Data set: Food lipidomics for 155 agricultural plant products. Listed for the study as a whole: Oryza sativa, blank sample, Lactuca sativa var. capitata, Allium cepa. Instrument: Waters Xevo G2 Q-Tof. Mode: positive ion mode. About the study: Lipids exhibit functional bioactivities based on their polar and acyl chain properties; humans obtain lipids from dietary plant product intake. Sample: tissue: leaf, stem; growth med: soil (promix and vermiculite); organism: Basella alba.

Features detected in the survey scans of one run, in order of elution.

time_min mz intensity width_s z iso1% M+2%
4.03 577.518 4.4e4 8 1 39 -
4.03 704.521 3.1e4 8 1 45 -
4.03 749.531 2.5e4 6 1 44 -
4.03 1469.059 2.1e4 8 1 90 -
4.03 1496.069 1.6e4 11 1 78 -
4.03 1522.088 1.4e4 10 - - -
4.03 786.578 1.1e4 8 - - -
4.03 1531.092 9.5e3 8 1 96 91
4.03 1490.052 5.6e3 15 - - -
4.03 743.539 5.3e3 8 - - -
4.03 1566.137 4.7e3 8 - - -
4.03 880.591 4.3e3 8 - - -
4.03 745.556 4.0e3 13 1 35 -
4.03 863.561 2.7e3 8 - - -
4.03 1427.006 2.2e3 10 - - -
4.03 707.534 2.1e3 13 - - -
4.07 934.644 2.9e5 11 1 56 -
4.07 1495.070 9.3e3 7 - - -
4.07 755.560 4.7e3 13 - - -
4.07 754.540 2.5e3 15 - - -
4.07 841.627 2.2e3 17 - - -
4.07 688.498 1.9e3 18 - - -
4.10 820.591 4.1e4 9 1 50 -
4.10 732.552 3.5e4 9 1 44 11
4.10 730.535 1.8e4 9 1 40 -
4.10 678.510 4.3e3 7 - - -
4.10 690.506 4.2e3 15 - - -
4.10 601.520 3.3e3 11 1 47 -
4.10 713.507 2.9e3 7 - - -
4.14 960.659 3.7e4 11 1 64 -
4.14 808.585 8.7e3 9 - - -
4.14 1472.080 4.6e3 15 - - -
4.14 1445.052 3.3e3 13 1 71 -
4.14 1524.107 3.1e3 17 - - -
4.14 793.571 3.0e3 13 - - -
4.18 758.566 1.7e6 9 1 46 12
4.18 770.574 3.3e5 9 1 48 13
4.18 1517.132 4.7e4 6 1 45 -
4.18 592.501 1.9e4 9 - - -
4.18 762.569 1.5e4 11 - - -
4.18 1511.109 1.1e4 9 1 89 -
4.18 753.548 6.0e3 19 - - -
4.18 313.276 5.9e3 15 - - -
4.18 1540.128 5.5e3 13 - - -
4.18 573.486 4.5e3 9 - - -
4.18 1514.116 3.2e3 15 1 57 -
4.21 716.519 5.0e5 8 1 44 11
4.21 796.590 4.2e5 6 1 51 15
4.21 1432.035 4.8e4 11 - - -
4.21 1474.085 4.5e4 8 - - -
4.21 617.512 4.4e4 6 1 43 13
4.21 1496.084 2.4e4 11 - - -
4.21 1476.093 1.7e4 8 - - -
4.21 1537.122 8.3e3 15 1 87 -
4.21 779.560 6.2e3 6 - - -
4.21 919.534 1.8e3 15 - - -
4.25 1501.101 2.4e4 13 1 49 -
4.25 1542.144 2.1e4 8 1 84 -
4.25 577.516 1.1e4 11 1 40 -
4.25 951.585 9.5e3 6 - - -
4.25 1448.080 3.5e3 8 1 53 -
4.25 784.791 2.7e3 9 - - -
4.25 920.561 2.7e3 13 - - -
4.25 1566.147 2.3e3 13 - - -
4.25 784.354 1.8e3 8 - - -
4.28 784.581 1.2e6 9 1 46 14
4.28 742.535 1.8e5 9 1 48 14
4.28 1568.158 2.6e4 9 - - -
4.28 706.535 2.1e4 9 1 49 -
4.28 1526.112 1.6e4 9 - - -
4.28 1570.168 1.1e4 9 1 29 -
4.28 1473.086 1.0e4 9 - - -
4.28 1528.121 7.6e3 13 - - -
4.28 746.569 7.6e3 9 1 43 23
4.28 842.636 7.0e3 11 1 44 -
4.28 1484.065 6.4e3 7 1 92 -
4.28 579.525 6.0e3 11 - - -
4.28 689.507 3.3e3 11 - - -
4.32 936.660 1.3e5 9 - - -
4.32 822.607 2.7e4 7 - - -
4.32 1499.102 5.5e3 11 - - -
4.32 751.547 5.1e3 11 - - -
4.32 580.538 4.0e3 9 - - -
4.32 824.614 4.0e3 11 - - -
4.36 430.378 4.3e4 7 - - -
4.36 429.370 1.7e4 7 - - -
4.36 925.526 3.4e3 13 - - -
4.36 603.535 3.2e3 7 - - -
4.36 769.561 3.1e3 11 - - -
4.36 814.605 2.5e3 24 - - -
4.39 772.590 2.2e5 9 1 47 15
4.39 734.567 1.3e5 9 1 46 11
4.39 810.599 3.7e4 9 1 47 16
4.39 575.503 5.7e3 9 - - -
4.39 1529.165 3.0e3 13 - - -
4.43 962.676 2.6e4 8 1 57 -
4.43 1521.161 2.4e4 15 1 34 -
4.43 760.481 1.4e4 12 - - -
4.43 1544.160 6.7e3 12 1 83 -
4.46 760.582 1.1e6 8 1 45 12
4.46 718.536 2.1e5 10 1 48 12
4.46 761.470 2.9e3 13 - - -
4.50 907.520 4.7e5 8 1 73 40
4.50 798.607 1.3e5 8 1 53 17
4.50 620.531 4.4e3 8 1 20 -
4.50 569.434 3.3e3 17 - - -
4.53 921.499 1.8e3 13 - - -
4.57 786.598 7.5e5 11 1 47 13
4.57 744.551 4.7e4 9 1 47 15
4.57 632.523 2.1e4 7 - - -
4.57 1572.184 1.0e4 21 1 92 -
4.57 1546.178 8.7e3 13 1 101 -
4.57 1530.167 4.4e3 9 - - -
4.57 787.490 3.9e3 13 - - -
4.57 1504.124 2.7e3 11 1 85 -
4.61 824.619 4.7e3 11 - - -
4.61 844.652 4.7e3 13 1 52 -
4.68 774.605 1.1e5 6 1 50 13
4.68 812.614 5.3e4 13 1 52 17
4.68 770.564 1.6e4 17 1 45 23
4.68 595.528 1.3e4 6 - - -
4.68 313.272 3.3e3 19 1 30 -
4.68 577.515 3.0e3 10 - - -
4.71 964.690 1.3e4 8 - - -
4.71 770.569 7.6e3 15 - - -
4.75 907.519 4.2e4 9 1 70 47
4.75 339.287 5.1e3 9 - - -
4.75 569.432 4.2e3 13 1 42 -
4.78 800.622 1.0e5 9 1 51 15
4.78 622.543 5.4e3 7 - - -
4.78 568.421 2.6e3 9 - - -
4.82 608.524 1.1e5 9 1 44 9
4.85 634.541 8.0e4 7 1 44 12
4.85 573.490 4.1e3 10 1 30 -
4.89 617.513 6.7e3 10 1 40 -
4.89 826.640 3.6e3 7 1 63 -
4.89 763.604 3.6e3 12 1 25 -
4.89 990.710 3.1e3 7 1 59 -
4.89 675.570 2.0e3 10 - - -
4.92 746.571 1.3e4 7 1 40 14
4.92 599.501 3.3e3 10 1 47 -
4.94 584.525 2.4e3 6 - - -
4.94 903.572 1.7e3 10 - - -
4.97 788.616 1.5e5 11 1 50 15
4.97 891.529 2.3e4 8 1 66 -
5.00 846.670 1.8e3 13 - - -
5.02 429.371 2.6e3 26 1 37 -
5.07 610.539 2.3e5 8 1 43 9
5.07 663.452 3.8e4 7 1 46 -
5.07 313.274 1.9e4 6 - - -
5.07 772.585 1.1e4 13 - - -
5.07 680.480 1.1e4 7 - - -
5.07 337.273 1.0e4 8 - - -
5.07 593.512 9.5e3 11 - - -
5.07 615.494 8.6e3 9 - - -
5.07 909.532 5.6e3 11 - - -
5.07 722.517 5.1e3 7 1 40 -
5.07 505.424 4.5e3 6 - - -
5.07 911.545 2.2e3 9 - - -
5.11 551.422 2.5e3 13 - - -
5.11 903.561 2.3e3 9 1 73 -
5.14 814.630 3.3e4 16 1 50 15
5.14 802.639 2.0e4 6 - - -
5.14 575.502 1.9e4 10 - - -
5.14 804.646 3.0e3 12 - - -
5.14 840.651 2.2e3 10 - - -
5.18 636.555 9.7e4 8 1 45 11
5.18 885.551 5.1e4 6 1 56 21
5.18 601.519 3.6e3 10 1 43 -
5.18 828.653 3.6e3 10 1 58 -
5.27 1340.805 3.3e3 7 1 55 21
5.27 894.695 2.6e3 5 - - -
5.29 893.540 9.3e5 11 1 69 36
5.29 892.533 1.1e5 9 - - -
5.29 893.865 2.1e3 7 - - -
5.31 570.442 9.0e3 9 1 35 -
5.31 891.525 6.0e3 9 - - -
5.31 937.529 5.3e3 8 - - -
5.33 586.538 2.4e4 6 1 38 -
5.33 907.519 7.5e3 7 1 75 -
5.33 1019.744 3.0e3 6 - - -
5.33 951.592 2.7e3 23 - - -
5.33 952.576 2.6e3 10 - - -
5.33 597.433 1.9e3 20 - - -
5.36 552.430 4.5e4 10 1 52 12
5.36 814.631 5.6e3 17 - - -
5.36 551.503 4.9e3 9 1 39 -
5.36 870.617 3.5e3 20 1 41 -
5.36 782.564 2.3e3 10 1 55 -
5.36 806.666 1.9e3 10 - - -
5.38 760.583 6.0e3 32 1 54 -
5.38 786.599 5.8e3 36 - - -
5.38 774.601 4.1e3 6 - - -
5.40 612.554 1.5e5 7 1 39 10
5.40 313.273 1.3e4 8 - - -
5.40 595.527 1.1e4 7 1 53 -
5.40 339.288 1.1e4 12 1 15 -
5.40 654.599 1.0e4 7 - - -
5.40 788.614 7.2e3 15 1 42 -
5.40 617.505 4.3e3 8 - - -
5.40 840.649 4.1e3 11 - - -
5.40 953.573 2.9e3 5 - - -
5.40 931.587 2.2e3 6 - - -
5.40 759.571 2.0e3 41 - - -
5.44 577.518 1.4e4 9 1 40 -
5.44 626.575 2.9e3 11 - - -
5.47 535.429 1.6e4 13 1 41 -
5.47 749.621 1.5e4 6 1 63 -
5.47 784.658 1.3e4 8 1 52 -
5.47 545.511 4.1e3 6 - - -
5.47 875.536 1.9e3 11 - - -
5.51 638.571 5.8e4 8 1 43 13
5.51 816.648 1.2e4 24 1 56 -
5.51 561.490 4.6e3 10 - - -
5.51 680.613 4.6e3 8 - - -
5.51 758.569 3.4e3 51 - - -
5.54 852.674 3.8e3 8 1 50 -
5.54 1045.762 3.2e3 8 - - -
5.54 621.543 3.1e3 10 - - -
5.54 840.664 2.4e3 12 - - -
5.57 800.617 8.8e3 8 1 45 18
5.57 603.535 5.7e3 9 1 45 -
5.57 866.689 4.0e3 13 1 60 -
5.57 341.303 1.7e3 6 - - -
5.61 893.543 1.2e5 9 1 70 41
5.61 892.534 1.1e4 8 - - -
5.61 534.457 3.0e3 7 - - -
5.61 831.678 2.2e3 5 - - -
5.64 872.635 1.1e4 28 1 69 16
5.64 551.424 4.0e3 17 - - -
5.65 854.689 2.1e4 9 1 52 -
5.68 854.684 2.1e4 8 1 54 -
5.68 782.568 2.1e3 39 - - -
5.70 682.634 1.9e4 5 1 46 -
5.70 652.619 2.8e3 10 - - -
5.73 844.678 3.3e3 18 - - -
5.73 915.561 3.1e3 10 - - -
5.74 880.705 3.7e3 4 1 56 -
5.74 978.757 2.5e3 6 1 77 -
5.78 826.630 1.3e4 7 1 48 -
5.78 857.685 4.2e3 9 1 25 -
5.78 1070.785 3.1e3 6 1 61 30
5.80 1046.772 3.6e4 7 1 65 22
5.80 842.667 1.9e4 16 1 51 -
5.80 1051.726 5.4e3 5 - - -
5.80 814.631 5.2e3 7 1 46 -
5.80 887.564 3.6e3 17 - - -
5.82 887.573 4.6e3 11 - - -
5.82 614.571 3.6e3 6 - - -
5.85 854.685 2.0e4 6 1 61 -
5.88 1054.785 3.5e3 8 - - -
5.88 802.630 3.2e3 9 1 42 -
5.90 868.693 2.7e4 6 1 55 20
5.90 640.586 1.8e4 9 1 48 -
5.93 874.655 3.4e3 12 - - -
5.96 856.698 5.7e4 9 1 60 -
5.96 666.637 3.6e4 11 1 48 12
5.96 798.638 9.4e3 12 1 57 17
5.96 1047.792 4.7e3 7 - - -
5.96 696.647 2.3e3 7 - - -
5.96 605.549 2.0e3 7 - - -
5.96 901.554 1.9e3 11 - - -
5.99 840.660 2.8e3 15 1 30 -
5.99 980.768 2.8e3 10 1 50 -
6.03 818.684 3.1e4 8 1 50 -
6.03 1072.798 1.1e4 8 1 69 24
6.03 1060.786 5.4e3 6 - - -
6.03 840.647 2.1e3 16 - - -
6.03 383.368 1.8e3 8 - - -
6.03 1002.769 1.8e3 14 1 40 -
6.06 828.645 7.2e4 8 1 54 -
6.06 830.680 7.2e4 8 1 51 15
6.06 882.714 1.8e4 10 1 50 -
6.06 747.606 8.8e3 18 - - -
6.06 814.667 4.2e3 6 - - -
6.06 859.705 4.1e3 12 - - -
6.06 573.486 3.7e3 8 - - -
6.06 395.364 2.9e3 15 1 25 -
6.06 765.621 2.0e3 12 1 61 -
6.10 409.380 4.4e3 12 1 31 -
6.10 784.647 3.1e3 16 - - -
6.13 871.571 1.1e6 8 1 58 18
6.13 844.697 7.7e4 10 1 55 17
6.13 668.655 1.6e4 8 1 47 -
6.13 871.897 3.7e3 6 1 80 -
6.13 1054.802 3.0e3 6 - - -
6.13 1055.782 2.2e3 12 - - -
6.16 748.609 4.2e3 20 - - -
6.20 832.700 1.0e5 8 1 61 18
6.20 401.289 8.1e3 16 - - -
6.20 1022.788 6.8e3 8 1 61 -
6.20 869.697 5.4e3 10 - - -
6.20 397.383 5.1e3 13 - - -
6.20 568.425 3.1e3 14 - - -
6.20 900.667 2.3e3 16 1 51 -
6.20 816.667 1.9e3 20 - - -
6.23 870.699 6.3e4 15 1 61 19
6.23 782.641 1.5e4 10 1 63 -
6.23 569.433 8.6e3 16 1 46 7
6.23 165.127 1.8e3 10 - - -
6.27 884.718 2.8e4 6 1 55 -
6.27 1048.800 2.2e4 10 1 64 25
6.27 766.645 4.1e3 14 - - -
6.27 854.660 3.8e3 8 1 55 -
6.27 391.280 2.4e3 14 - - -
6.30 858.714 1.1e5 8 1 60 20
6.30 1074.811 3.3e4 10 1 69 22
6.30 842.661 1.2e4 8 1 56 -
6.30 423.399 3.2e3 14 - - -
6.30 427.306 1.9e3 10 - - -
6.30 391.284 1.8e3 27 - - -
6.34 1030.789 8.2e3 12 1 68 28
6.37 884.729 2.9e4 8 - - -
6.37 830.661 1.8e4 8 1 52 -
6.37 682.670 3.5e3 6 - - -
6.43 694.667 2.5e4 6 1 45 -
6.43 1024.798 1.7e4 7 1 65 22
6.43 1056.797 2.6e3 7 - - -
6.43 1057.813 2.5e3 7 - - -
6.43 747.596 1.8e3 9 - - -
6.46 553.438 3.6e4 21 1 46 9
6.46 844.698 2.7e4 7 1 52 33
6.46 552.430 9.5e3 15 - - -
6.46 910.740 3.1e3 11 - - -
6.46 409.382 2.8e3 11 - - -
6.49 896.708 4.1e3 16 1 52 -
6.52 1050.816 2.9e4 11 1 62 25
6.55 886.730 2.0e4 7 1 47 -
6.55 856.676 1.8e4 8 1 48 -
6.55 783.646 1.8e3 13 - - -
6.58 1076.826 1.9e4 8 1 56 -
6.58 884.712 7.1e3 11 - - -
6.58 694.633 2.4e3 5 - - -
6.58 815.671 2.1e3 6 - - -
6.61 872.709 3.1e4 16 1 53 20
6.62 873.710 1.7e4 19 1 36 7
6.62 696.683 1.3e4 5 1 51 -
6.62 844.675 2.7e3 6 - - -
6.65 860.729 1.3e4 9 1 68 19
6.65 1000.799 4.2e3 6 - - -
6.72 1026.815 1.7e4 6 1 56 21
6.72 912.748 1.5e4 6 1 66 23
6.72 1102.832 1.0e4 6 1 67 24
6.72 1107.786 2.6e3 5 1 60 -
6.77 850.616 1.8e3 5 - - -
6.78 898.723 1.7e4 21 1 56 28
6.78 886.742 6.9e3 12 1 61 -
6.80 1052.831 1.5e4 7 1 65 26
6.82 391.283 1.7e3 13 1 25 -
6.84 716.667 1.4e4 5 1 59 -
6.85 858.689 4.7e3 6 1 52 23
6.85 1464.985 2.7e3 14 1 82 53
6.87 1078.844 6.1e3 8 1 67 23
6.89 872.586 3.5e3 5 - - -
6.90 1034.826 2.7e3 6 1 88 27
6.93 864.627 1.7e4 5 1 76 24
6.93 848.727 3.1e3 6 1 64 -
6.96 874.735 2.1e3 10 1 36 -
6.97 926.757 1.8e3 7 - - -
6.98 886.725 5.2e3 11 1 49 21
7.00 1104.848 4.6e3 6 1 68 45
7.01 914.761 1.2e4 5 1 61 21
7.01 919.715 2.5e3 4 1 43 24
7.03 884.707 6.3e3 8 1 59 -
7.05 722.661 7.0e3 5 1 62 -
7.07 766.646 1.8e4 5 1 60 -
7.07 749.615 3.2e3 5 - - -
7.08 855.519 5.3e3 5 1 59 89
7.08 1466.998 4.0e3 13 1 78 -
7.08 748.610 3.7e3 5 - - -
7.08 912.742 2.1e3 14 - - -
7.09 1010.820 6.4e3 4 1 61 -
7.09 1054.846 2.0e3 5 1 56 -
7.11 888.757 3.1e3 7 1 60 18
7.11 595.477 2.3e3 9 - - -
7.12 594.472 3.4e3 10 - - -
7.12 197.083 2.8e3 7 - - -
7.12 855.677 1.8e3 7 - - -
7.13 812.650 4.4e4 6 1 56 17
7.13 854.690 8.3e3 7 1 44 11
7.13 853.675 8.0e3 4 - - -
7.13 795.624 6.9e3 6 1 69 19
7.13 840.682 3.3e3 7 1 47 -
7.13 901.520 2.4e3 5 1 51 -
7.16 903.535 2.4e3 8 1 48 19
7.17 900.737 1.2e4 23 1 56 -
7.17 768.661 1.1e4 6 1 63 19
7.17 940.775 8.9e3 6 1 57 -
7.17 1036.832 4.5e3 4 1 70 25
7.17 857.530 3.6e3 4 - - -
7.17 859.531 3.4e3 6 1 46 -
7.17 751.628 2.1e3 6 - - -
7.19 890.720 1.7e4 6 1 59 18
7.19 932.760 4.0e3 4 - - -
7.19 750.628 2.6e3 8 - - -
7.27 698.662 2.4e3 5 - - -
7.28 914.773 2.0e3 11 - - -
7.28 872.574 2.7e3 23 - - -
7.28 872.698 2.2e3 6 - - -
7.29 594.477 4.5e3 7 - - -
